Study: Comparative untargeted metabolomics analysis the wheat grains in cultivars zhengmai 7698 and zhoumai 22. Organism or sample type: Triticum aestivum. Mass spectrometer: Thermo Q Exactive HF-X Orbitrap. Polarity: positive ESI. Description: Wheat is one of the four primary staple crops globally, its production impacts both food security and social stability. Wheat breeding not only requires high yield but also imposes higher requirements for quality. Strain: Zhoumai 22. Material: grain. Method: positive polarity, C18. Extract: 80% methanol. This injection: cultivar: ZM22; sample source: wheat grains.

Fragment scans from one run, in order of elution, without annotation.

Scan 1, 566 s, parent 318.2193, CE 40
<mz>56.966 71.953 96.984 97.968 97.992 109.992 110.976 114.995 128.002 128.986 137.028 141.023 142.018 146.012 170.049 184.064 198.082 215.788 216.073 224.096 226.112 238.112 239.096 240.127 252.127 266.142 314.179 316.195</mz>
<intensity>100 23 31 9 8 47 26 11 41 15 8 7 11 9 11 16 7 9 7 12 10 23 8 16 10 9 10 40</intensity>

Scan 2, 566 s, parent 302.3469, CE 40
<mz>213.785 213.811</mz>
<intensity>100 61</intensity>

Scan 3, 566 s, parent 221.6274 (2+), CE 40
<mz>55.055 57.071 58.066 67.055 69.071 79.055 81.070 82.074 83.086 90.977 91.055 93.070 95.086 96.081 96.089 107.086 109.102 119.086 121.101 123.117 133.101 135.117 137.133 138.092 147.117 161.132 203.180 300.955</mz>
<intensity>7 5 48 43 11 10 86 5 9 56 5 11 100 5 7 9 57 6 16 26 9 8 11 8 9 5 17 7</intensity>

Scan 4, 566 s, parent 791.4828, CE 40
<mz>86.097 124.937 176.992 184.074 195.004 198.953 198.974 216.985 300.959 437.206 461.205 791.478</mz>
<intensity>5 6 7 8 3 2 100 6 6 2 3 48</intensity>

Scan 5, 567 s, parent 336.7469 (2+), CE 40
<mz>55.055 56.966 57.034 67.055 69.071 79.055 81.070 83.086 91.055 93.070 95.086 97.102 107.086 109.101 119.086 121.101 123.117 131.002 133.101 135.117 137.132 149.012 197.119 214.533 245.226 263.237 319.194 336.747</mz>
<intensity>36 16 24 75 48 22 100 33 13 26 100 20 18 55 12 19 24 43 14 13 12 27 54 18 16 29 32 36</intensity>

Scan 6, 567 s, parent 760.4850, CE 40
<mz>60.082 86.097 124.938 125.000 167.980 184.073</mz>
<intensity>3 20 3 16 3 100</intensity>

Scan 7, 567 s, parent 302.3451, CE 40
<mz>216.055 216.080 216.096</mz>
<intensity>100 40 18</intensity>

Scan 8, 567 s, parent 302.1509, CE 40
<mz>213.814 213.840</mz>
<intensity>91 100</intensity>

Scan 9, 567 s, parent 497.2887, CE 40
<mz>60.082 86.097 87.100 104.107 125.000 184.073 185.077 213.806 497.285</mz>
<intensity>4 20 5 3 19 100 26 3 18</intensity>

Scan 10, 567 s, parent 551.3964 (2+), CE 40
<mz>81.070 86.097 93.070 95.086 109.101 123.117 131.002 149.012 197.119 197.621 319.194 320.198 337.205 338.208 339.220 351.221 374.257 374.759 375.261 502.327 503.331 504.343</mz>
<intensity>9 3 2 7 3 2 17 13 14 2 33 6 20 4 2 2 100 36 3 5 3 3</intensity>

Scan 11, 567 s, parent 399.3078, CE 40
<mz>64.978 86.097 95.086 97.065 104.992 109.065 137.018 262.923 296.295 300.950 319.196 325.211 326.214 339.221 399.308</mz>
<intensity>2 2 1 3 6 3 32 2 1 2 1 59 4 1 100</intensity>

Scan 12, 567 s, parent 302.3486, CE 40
<mz>215.784 215.811</mz>
<intensity>78 100</intensity>

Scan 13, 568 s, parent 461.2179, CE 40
<mz>97.026 124.938 166.963 198.989 214.087 214.208 214.232 300.970 323.196 325.201 387.182 388.185 415.214 461.212</mz>
<intensity>4 3 4 43 3 6 4 3 2 6 100 6 4 91</intensity>

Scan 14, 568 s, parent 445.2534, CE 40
<mz>73.048 86.097 90.977 184.074 215.048 240.100 300.963 313.205 319.196 359.029 377.266 378.271</mz>
<intensity>4 2 22 3 7 4 2 3 2 3 100 6</intensity>

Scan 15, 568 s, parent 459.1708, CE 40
<mz>57.071 71.086 90.977 95.086 146.982 313.274 323.196 324.199 391.183</mz>
<intensity>6 4 11 3 22 9 100 7 5</intensity>

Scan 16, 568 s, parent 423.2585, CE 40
<mz>81.070 85.014 95.086 103.025 113.009 115.024 131.019 133.035 143.019 151.045 161.030 162.031 179.040 303.217 304.221 321.228 322.230 335.243 339.238 377.254 378.257 405.250 423.259</mz>
<intensity>2 4 2 5 2 5 6 42 3 5 100 5 3 26 3 77 9 7 13 20 3 2 24</intensity>

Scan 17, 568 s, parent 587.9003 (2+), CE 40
<mz>86.097 95.086 125.000 163.015 180.957 181.026 184.073 198.968 216.099 270.642 319.194 320.198 337.205 338.208 339.221 351.220 360.220 393.232 410.762 411.263 443.256 502.329 503.332 504.341 519.326</mz>
<intensity>29 3 11 13 3 3 5 3 3 3 100 11 74 8 3 8 3 2 25 8 6 92 17 3 4</intensity>

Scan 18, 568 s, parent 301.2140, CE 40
<mz>53.964 67.006 95.086 113.008 131.019 245.077</mz>
<intensity>22 22 26 66 100 33</intensity>

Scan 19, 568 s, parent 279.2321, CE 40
<mz>55.055 57.071 67.055 69.071 79.055 81.070 83.086 93.070 95.086 97.102 100.076 105.070 107.086 109.101 114.092 119.086 121.101 123.117 133.101 135.117 137.132 147.117 149.133 161.133 163.148 165.164 245.226 263.237</mz>
<intensity>52 21 60 79 14 95 63 25 100 41 17 14 21 64 18 17 23 32 21 20 16 18 18 17 15 16 62 100</intensity>

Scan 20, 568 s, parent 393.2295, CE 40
<mz>56.965 71.952 97.968 98.976 110.976 128.986 215.814 239.095 319.194 320.198 337.205 338.208 351.220 360.220 393.229</mz>
<intensity>16 4 2 2 6 3 2 2 100 7 69 4 8 2 6</intensity>

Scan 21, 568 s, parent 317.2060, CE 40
<mz>56.966 62.982 71.952 72.960 84.960 97.968 105.001 110.976 115.979 119.017 123.012 124.991 128.986 137.027 143.002 146.996 151.043 161.013 171.033 185.049 199.065 227.095 239.095 245.108 279.128 300.942 315.165 317.209</mz>
<intensity>44 5 8 3 2 7 3 19 2 3 2 2 13 4 4 3 2 2 5 3 2 5 3 2 3 2 2 100</intensity>

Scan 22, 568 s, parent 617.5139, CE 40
<mz>55.055 57.071 67.055 69.071 79.055 81.070 83.086 91.055 93.070 95.086 97.102 105.070 107.086 109.102 119.086 121.101 123.117 131.086 133.102 135.117 145.101 147.117 149.133 159.117 286.991 317.208 599.503 617.512</mz>
<intensity>15 6 29 16 15 34 10 9 21 30 7 10 15 14 10 11 6 6 7 8 6 5 4 4 17 13 10 100</intensity>

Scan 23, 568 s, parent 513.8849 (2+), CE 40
<mz>81.070 93.070 95.086 109.101 131.002 149.012 197.119 319.194 320.198 336.747 337.205 374.257 374.759 375.260 377.266 411.196</mz>
<intensity>8 2 6 3 15 13 12 24 3 3 14 100 35 2 4 2</intensity>

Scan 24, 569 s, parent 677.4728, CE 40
<mz>300.978 323.196 324.199 377.267 603.422 677.466</mz>
<intensity>7 100 2 4 2 12</intensity>

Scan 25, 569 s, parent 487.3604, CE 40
<mz>90.977 136.931 154.942 172.953 192.959 210.968 228.979 288.923 300.969 319.195 350.894 428.248 455.186 473.198 487.361</mz>
<intensity>1 2 2 1 1 1 1 1 3 1 1 1 2 4 100</intensity>

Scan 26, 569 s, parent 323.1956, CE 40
<mz>214.958 214.981 300.952 323.195</mz>
<intensity>2 1 1 100</intensity>

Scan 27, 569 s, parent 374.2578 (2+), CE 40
<mz>55.055 56.966 67.055 69.071 79.055 81.070 83.086 93.070 95.086 109.101 112.991 121.101 123.117 131.002 133.101 149.012 197.119 197.621 214.981 243.143 263.238 319.194 320.198 337.205 337.272 338.209 374.257 393.231</mz>
<intensity>4 8 12 5 3 14 2 4 10 4 3 2 2 27 2 17 14 2 3 6 2 34 5 17 3 2 100 3</intensity>

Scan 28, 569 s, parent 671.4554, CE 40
<mz>56.966 110.976 317.178 318.183 319.194 335.189 337.205 393.232 671.455</mz>
<intensity>9 3 100 3 26 16 20 12 5</intensity>

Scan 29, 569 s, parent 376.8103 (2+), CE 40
<mz>214.925</mz>
<intensity>100</intensity>

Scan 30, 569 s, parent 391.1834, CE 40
<mz>90.977 300.970 323.196 324.199</mz>
<intensity>3 3 100 8</intensity>
